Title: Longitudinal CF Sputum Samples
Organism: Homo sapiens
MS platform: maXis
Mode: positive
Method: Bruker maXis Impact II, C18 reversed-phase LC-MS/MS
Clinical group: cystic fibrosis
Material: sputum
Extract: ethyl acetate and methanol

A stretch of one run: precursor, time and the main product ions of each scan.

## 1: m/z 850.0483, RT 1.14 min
192.958 5
441.298 7
509.059 7
558.767 10
631.990 8
638.012 7
698.758 8
708.089 6
796.626 7
807.996 100
808.083 11
809.006 12
812.815 5

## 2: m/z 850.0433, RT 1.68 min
175.037 5
445.018 7
670.738 6
713.715 5
798.712 7
808.001 100
808.986 12
850.052 20

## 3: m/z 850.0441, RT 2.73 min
175.031 7
336.835 7
347.976 10
366.780 6
407.911 6
570.886 8
636.877 6
641.957 5
669.945 6
695.831 6
745.788 6
804.559 6
808.007 100
809.004 15
850.044 13

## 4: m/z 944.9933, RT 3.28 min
301.071 100
302.091 70
324.062 44
557.029 34
597.137 43
660.936 46
697.272 47
698.477 33
708.970 38
717.690 41
725.551 56
738.010 38
753.177 40
764.137 35
777.002 41
780.872 35
794.616 42
823.082 36
846.839 40
941.485 43

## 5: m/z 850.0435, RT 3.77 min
281.141 13
369.191 5
523.221 8
535.030 5
600.967 6
607.985 5
649.893 7
660.816 8
666.413 6
669.659 5
670.606 7
701.411 6
702.911 6
715.641 5
734.788 6
748.086 8
748.661 6
750.376 6
751.940 7
768.464 6
772.856 6
807.909 6
808.002 100
808.138 7
809.001 10
809.465 7
809.944 6

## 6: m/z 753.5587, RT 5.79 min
129.101 9
258.148 8
285.221 9
339.302 8
353.188 10
361.273 100
362.268 7
362.298 11
363.295 13
369.184 8
373.182 9
392.291 30
393.298 8
437.198 39
438.195 8
454.195 10
484.282 12
527.817 8
600.039 8
611.536 18
612.537 8
613.546 13
709.399 8
710.507 8
717.388 8
739.032 10
751.567 7
753.557 17

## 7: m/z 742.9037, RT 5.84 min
128.074 5
142.122 5
143.081 5
143.121 6
184.075 100
184.125 8
209.114 6
239.100 5
263.136 5
327.197 5
341.304 7
395.198 5
416.211 5
436.220 5
437.195 30
453.179 6
500.272 5
576.008 7
602.303 5
603.532 15
605.541 12
606.547 7
654.074 5
681.665 5
714.383 5
735.860 5
738.401 5
742.909 5

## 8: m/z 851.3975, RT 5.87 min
119.090 4
130.105 4
184.074 32
185.069 5
209.052 4
249.159 7
251.162 4
253.217 5
260.120 4
266.163 4
274.108 4
295.167 4
299.148 5
300.207 4
338.278 5
348.185 6
437.190 100
438.193 15
498.282 4
518.306 5
643.308 4
734.150 4
741.585 8
750.500 4
774.341 5
794.967 4
808.002 36
816.682 4

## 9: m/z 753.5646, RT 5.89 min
131.117 10
133.103 11
136.078 14
137.076 9
151.146 9
187.144 10
203.182 10
227.117 11
269.226 9
337.278 9
339.305 11
361.275 97
362.272 19
363.288 37
364.249 9
371.190 13
372.202 10
373.199 9
389.318 19
392.288 17
419.136 9
437.194 100
438.191 16
439.192 10
561.271 9
574.220 10
590.845 10
611.542 10

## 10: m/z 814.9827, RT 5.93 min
168.063 9
184.073 100
185.075 8
187.107 11
204.086 12
207.995 18
208.022 7
266.119 8
274.092 32
292.100 13
366.143 18
397.185 12
399.165 8
401.147 7
437.196 40
438.198 11
453.163 15
510.529 7
627.531 21
629.545 15
630.033 8
631.612 11
680.996 8
748.729 7
811.650 13
812.535 14
812.600 8
812.662 12

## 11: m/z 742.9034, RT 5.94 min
119.087 3
184.074 100
185.129 3
186.074 3
187.083 3
203.104 3
215.144 3
329.154 4
415.205 6
437.196 41
437.253 4
438.199 7
454.175 4
524.358 4
552.377 4
594.998 4
601.518 3
603.528 16
604.532 5
605.542 7
606.552 5
607.569 3
657.711 3
674.364 4
701.123 5
732.173 4
742.894 8

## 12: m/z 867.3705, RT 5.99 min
110.069 4
119.087 4
135.078 4
241.164 4
264.268 4
284.167 4
325.183 4
415.204 4
437.191 16
453.163 100
454.171 27
455.170 4
455.222 5
455.290 4
502.486 5
520.509 5
521.511 11
528.262 4
540.546 4
603.532 10
604.538 7
605.550 13
609.336 4
639.356 4
737.848 4
750.318 4
753.584 4
864.533 4

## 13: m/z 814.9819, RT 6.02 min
86.095 7
119.090 9
168.063 20
184.072 100
185.074 10
204.088 12
207.994 13
229.133 8
264.264 8
274.093 14
292.099 16
365.213 7
366.141 34
395.175 7
397.195 12
399.140 9
415.206 10
437.187 29
453.171 19
605.551 7
627.530 8
629.546 27
630.548 8
630.623 8
631.569 15
802.451 7
811.687 7
812.547 11

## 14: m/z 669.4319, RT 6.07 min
134.998 7
138.054 19
141.062 8
143.081 8
159.075 9
168.065 21
186.071 17
204.084 23
247.095 7
253.107 8
256.260 12
321.171 10
327.121 9
339.207 12
385.763 7
437.193 100
438.190 40
439.194 14
453.168 9
517.325 7
535.672 9
562.647 8
596.090 8
604.837 7
605.586 8
630.612 10
636.010 7
666.865 7

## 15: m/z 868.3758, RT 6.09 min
80.948 4
293.118 3
397.040 3
416.214 4
437.192 17
438.193 3
452.251 4
453.166 100
453.279 3
453.332 3
454.171 21
455.164 10
540.541 3
604.541 3
605.547 11
606.549 4
664.315 3

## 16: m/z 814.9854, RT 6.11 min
168.063 8
184.072 100
204.084 8
205.098 5
207.996 12
264.271 7
274.091 21
274.174 5
281.134 5
292.100 20
293.101 7
366.136 25
399.205 16
403.217 5
437.190 38
453.169 8
605.529 6
627.539 14
628.532 8
629.552 21
630.549 12
630.604 7
631.613 6
657.227 5
676.352 6
811.604 5
812.534 27
812.650 9

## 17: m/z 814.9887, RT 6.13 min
86.097 4
168.066 4
184.073 100
185.073 8
204.082 11
207.998 6
274.092 14
292.099 12
366.141 17
367.143 7
399.192 6
400.202 4
401.210 5
437.189 37
438.201 7
453.164 10
537.285 5
629.551 12
630.547 4
630.611 10
631.563 10
631.631 5
657.218 6
722.114 4
792.271 4
811.602 4
811.665 14
812.561 8

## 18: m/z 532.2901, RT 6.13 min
107.082 6
118.086 24
119.086 100
120.087 15
123.088 6
133.065 7
135.078 10
147.066 9
202.009 8
217.036 6
239.091 6
241.073 6
245.147 6
263.056 6
263.078 6
263.125 11
264.264 9
265.266 6
277.107 7
293.090 7
350.935 6
369.760 8
371.164 6
389.312 6
391.161 6
406.474 8
437.196 5
496.386 6

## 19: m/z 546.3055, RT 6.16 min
86.097 7
119.055 7
119.086 100
120.092 11
124.989 6
129.049 6
132.100 15
135.081 15
137.091 6
147.063 7
168.062 8
171.115 6
178.052 6
181.083 8
184.073 27
185.011 11
195.015 6
211.064 6
264.061 7
281.152 7
309.113 7
337.094 10
376.400 10
437.189 17
453.165 10
489.133 10
503.229 6
511.123 10

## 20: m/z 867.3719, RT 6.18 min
415.208 4
437.187 8
453.167 100
454.170 21
455.166 11
603.533 5
604.536 4

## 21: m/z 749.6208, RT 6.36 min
175.150 4
184.073 100
185.076 10
337.109 5
361.271 40
362.277 7
392.288 18
393.287 5
437.193 6
438.198 4
484.276 4
605.547 17
606.552 7
607.559 4
611.539 8
611.561 8
671.407 4
745.581 5
746.596 28
747.606 27

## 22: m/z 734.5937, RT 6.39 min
184.073 100
185.072 8
186.079 3
304.126 3
339.293 11
340.287 6
341.277 3
437.194 5
589.551 5
590.572 4
591.556 9
592.580 4
731.600 4
732.559 12

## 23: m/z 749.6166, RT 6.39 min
184.073 100
185.082 4
337.100 3
361.272 29
362.277 5
389.306 7
392.292 10
437.194 11
438.197 4
604.537 4
605.545 10
606.556 8
609.519 4
611.545 5
612.543 4
745.590 7
746.600 35
747.604 20
749.620 6

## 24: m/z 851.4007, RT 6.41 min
108.090 6
111.048 6
166.057 6
184.072 100
285.099 8
366.136 7
368.261 6
379.286 6
385.179 7
402.934 6
425.343 7
437.192 100
438.199 25
439.200 9
518.284 7
550.294 6
574.669 6
592.535 6
659.278 10
683.810 8
695.274 7
714.379 6
737.393 8
754.112 6
808.000 33
808.990 8
820.062 8
849.522 12

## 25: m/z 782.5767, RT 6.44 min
136.051 7
159.070 7
184.073 100
302.307 7
338.165 7
339.287 9
361.277 10
362.281 12
363.281 9
389.304 9
390.309 9
393.293 6
418.310 10
444.356 6
446.338 7
466.107 7
520.489 7
586.432 6
634.351 8
639.583 8
641.586 14
642.590 10
643.586 9
657.328 6
673.351 7
684.545 7
722.423 12
780.411 9

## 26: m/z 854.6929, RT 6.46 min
119.090 5
125.000 6
141.094 6
184.073 100
185.074 8
201.121 5
213.068 5
242.013 6
245.071 5
250.158 5
292.103 8
325.139 5
372.268 5
381.135 5
437.196 30
438.196 14
441.209 6
455.209 6
481.252 5
489.164 6
577.513 6
642.306 5
644.295 5
682.185 6
699.165 5
835.978 7
841.386 5
851.661 7

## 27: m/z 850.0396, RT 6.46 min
102.054 7
121.083 7
133.090 8
136.073 10
161.019 7
168.064 7
184.073 100
185.165 7
224.174 7
227.172 10
232.152 7
355.205 7
366.136 7
417.161 7
436.333 7
437.190 86
438.186 23
500.277 8
524.278 8
550.747 10
590.003 8
605.537 8
611.834 8
632.619 7
755.340 7
761.893 7
807.429 9
807.998 43

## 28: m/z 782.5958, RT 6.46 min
86.093 5
91.053 6
93.056 6
109.101 17
184.072 100
184.103 5
185.078 6
199.105 4
209.114 4
263.235 4
264.257 8
319.680 5
361.276 15
363.288 11
388.287 5
389.294 6
409.150 4
425.207 5
437.193 11
446.336 6
467.270 5
541.261 4
633.860 7
634.814 5
639.587 9
740.467 4
772.322 5
779.510 5

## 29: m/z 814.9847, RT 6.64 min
184.073 100
185.078 5
204.085 10
207.997 8
274.090 14
292.103 7
366.138 15
367.144 4
627.547 7
629.542 10
630.617 7
631.562 6
631.619 7
657.234 6
811.610 4
811.667 6
812.548 8
812.609 5
812.668 6

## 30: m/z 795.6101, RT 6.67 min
83.085 6
86.097 4
123.109 3
146.981 6
184.073 100
185.080 8
266.253 3
339.287 5
343.321 3
437.195 3
438.205 3
453.169 3
586.251 3
605.540 5
606.557 26
607.555 22
608.559 6
653.551 3

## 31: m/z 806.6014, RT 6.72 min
125.001 4
146.981 7
151.147 5
166.069 5
173.113 5
184.073 100
185.073 6
208.000 5
212.070 4
231.209 4
263.229 5
337.264 4
339.280 4
361.266 14
363.285 5
364.289 4
387.285 6
389.304 8
393.295 7
437.195 14
443.230 5
453.936 6
605.546 6
606.539 8
726.580 5
749.490 6
758.900 4
804.604 4

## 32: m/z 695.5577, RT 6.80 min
123.115 8
138.053 5
173.126 7
184.073 82
184.169 15
197.762 5
202.104 5
223.089 5
228.181 5
302.195 16
304.203 6
312.291 50
313.291 10
324.225 5
338.296 11
339.291 6
347.179 4
361.277 6
423.251 4
438.200 4
459.820 5
514.462 6
556.429 6
595.475 16
596.465 11
619.186 7
684.896 5
695.551 100

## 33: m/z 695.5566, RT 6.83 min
99.043 5
123.116 8
145.047 4
151.072 5
169.089 5
177.089 5
184.073 47
184.169 36
185.075 5
186.075 5
202.106 7
239.081 5
263.164 4
282.122 5
282.275 5
302.196 23
312.289 76
313.303 13
338.292 4
356.206 5
407.193 4
413.414 4
435.258 4
514.461 7
595.479 8
638.445 10
655.827 5
695.556 100

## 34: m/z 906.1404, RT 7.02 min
184.069 7
287.243 7
313.271 5
341.314 6
387.351 6
417.172 5
473.251 5
503.584 8
576.327 6
584.562 5
595.297 5
601.533 5
608.528 6
619.754 8
627.530 100
627.708 5
628.535 49
629.544 42
630.539 11
631.559 14
633.292 6
789.589 6
794.606 8
844.492 9
902.617 5
903.517 7
904.011 5
906.138 14

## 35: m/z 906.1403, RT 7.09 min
204.054 6
261.038 6
283.016 9
326.182 7
342.307 6
352.286 8
355.203 7
356.292 10
404.764 7
413.141 8
419.229 8
426.206 9
457.149 6
523.324 6
530.378 7
533.277 9
583.337 9
626.521 7
627.537 100
628.536 49
629.544 38
630.555 21
631.563 19
634.006 7
649.528 9
790.541 7
807.376 7
847.462 9

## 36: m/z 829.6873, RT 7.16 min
86.098 5
184.072 100
185.077 17
829.686 4

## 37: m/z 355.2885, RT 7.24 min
95.088 6
102.091 17
103.094 7
109.102 11
116.106 80
116.137 9
123.115 25
124.125 6
140.139 7
166.154 7
167.067 7
184.095 6
198.180 8
199.185 7
217.203 6
245.156 12
255.233 100
256.231 9
266.297 8
312.194 7
312.289 53
313.292 15
314.292 6
316.154 8
316.211 94
317.221 17
338.297 6
339.208 7

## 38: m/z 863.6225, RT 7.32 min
163.144 7
184.073 34
245.223 7
264.269 100
265.272 23
267.268 8
279.186 6
282.282 10
284.294 13
441.242 6
447.408 6
502.492 20
503.500 9
520.505 89
521.509 36
522.523 17
540.536 32
601.514 19
602.516 7
603.532 93
604.532 42
605.549 69
607.557 6
611.539 8
627.527 6
773.974 7
844.609 22
861.525 10

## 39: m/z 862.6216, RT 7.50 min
87.057 7
123.119 7
156.091 7
184.074 38
184.110 7
185.069 9
264.269 47
265.277 13
267.272 9
282.280 8
283.020 9
340.296 12
502.498 21
520.505 48
521.509 27
540.538 17
599.497 11
601.515 48
602.520 20
603.535 100
604.536 59
605.549 71
606.567 7
682.589 8
725.472 7
844.610 9
845.624 9
860.537 7

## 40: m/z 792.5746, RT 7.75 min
184.073 100
185.079 7
603.538 4
605.548 59
606.551 26
607.556 7
788.612 5
789.622 3

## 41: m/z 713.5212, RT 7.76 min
93.072 10
123.126 9
128.002 9
146.027 8
161.128 8
165.066 10
166.158 39
184.073 64
187.086 9
200.138 8
268.221 9
272.255 10
312.289 100
313.294 20
337.275 17
338.268 9
338.304 12
339.289 22
369.184 9
378.276 13
391.281 9
435.223 9
575.500 98
608.320 10
677.551 81
678.549 10
679.553 13
710.418 8

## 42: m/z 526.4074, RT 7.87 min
79.056 6
91.054 5
95.084 4
102.092 9
123.076 4
123.114 13
124.119 4
133.084 7
165.051 3
167.069 4
169.100 4
209.077 5
255.229 85
256.232 15
257.232 5
312.288 100
313.294 18
314.294 13
335.141 6
337.215 3
338.308 10
353.176 3
354.270 4
385.290 4
526.408 36

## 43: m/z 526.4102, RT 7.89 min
102.092 10
123.118 6
255.230 40
256.233 8
312.289 100
313.295 18
338.308 8
526.409 8

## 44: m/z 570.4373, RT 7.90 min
89.063 6
97.062 5
122.067 5
131.071 5
133.085 8
135.113 5
163.144 4
180.850 5
181.097 55
182.101 11
219.174 26
220.178 6
237.159 100
238.161 10
239.167 5
255.226 5
294.225 6
312.287 11
329.146 29
330.155 6
385.214 44
386.223 20
387.443 5
441.231 7
441.273 29
442.279 10
455.223 6
570.436 5

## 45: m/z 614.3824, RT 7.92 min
126.053 5
127.055 6
138.056 76
138.111 9
139.056 12
151.073 6
153.057 6
157.087 6
168.067 40
168.106 6
186.085 15
194.113 8
197.078 6
204.092 20
205.090 7
253.069 5
264.269 100
265.269 22
286.168 6
366.139 27
424.797 8
444.329 6
502.488 19
506.524 8
520.507 48
521.504 19
522.188 6
522.515 6

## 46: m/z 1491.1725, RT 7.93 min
138.054 6
184.081 11
366.140 11
701.553 6
702.542 22
703.544 6
720.576 11
734.576 25
735.586 23
742.552 8
744.580 21
746.602 17
758.551 7
759.582 24
760.581 100
761.589 49
762.577 14
765.532 6
766.566 11
770.579 7
786.601 12
787.610 21
788.619 15
789.625 12
824.640 7
1487.972 8
1488.179 7
1491.175 20

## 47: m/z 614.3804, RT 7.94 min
96.044 11
111.078 7
123.035 8
126.055 9
138.055 100
144.063 20
151.146 6
168.065 35
169.068 10
186.072 30
186.126 7
187.078 7
191.180 6
204.085 74
252.257 10
264.266 86
265.270 17
282.279 7
366.139 13
367.144 8
385.195 6
490.482 6
499.345 8
502.494 16
503.495 7
506.378 7
520.502 68
521.515 26

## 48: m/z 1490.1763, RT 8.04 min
184.073 17
700.518 9
702.539 13
720.587 14
721.584 12
734.566 29
735.569 18
742.557 8
743.558 8
744.577 12
745.603 8
758.580 33
759.563 12
760.588 100
761.587 67
762.580 37
763.587 12
770.603 10
786.587 17
787.584 20
787.658 7
788.608 12
789.617 16
794.551 10
822.629 8
1488.124 7
1488.192 10
1490.188 21

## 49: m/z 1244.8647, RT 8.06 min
98.060 3
184.074 19
362.268 5
366.141 23
367.148 3
698.560 3
734.569 4
744.572 4
745.590 5
746.582 4
756.553 4
758.570 26
759.566 9
759.603 6
760.586 100
760.780 3
761.586 57
761.732 3
762.590 18
771.624 3
780.559 4
782.557 17
783.554 7
784.565 5
808.572 8
817.578 4
866.643 3
873.640 4

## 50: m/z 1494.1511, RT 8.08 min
184.073 29
602.514 10
702.534 12
734.564 28
742.570 9
743.584 10
744.578 19
745.593 14
746.603 21
747.599 8
760.582 68
761.581 15
762.603 18
763.590 9
768.589 10
769.578 11
770.598 33
771.607 17
780.579 9
787.607 9
788.607 16
789.617 13
792.573 9
796.614 9
1490.724 8
1491.196 15
1492.172 39
1494.157 100

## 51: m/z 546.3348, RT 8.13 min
263.049 5
319.110 44
320.109 7
375.170 100
376.176 24
393.192 3
431.232 23
432.233 6
487.302 6
488.305 3
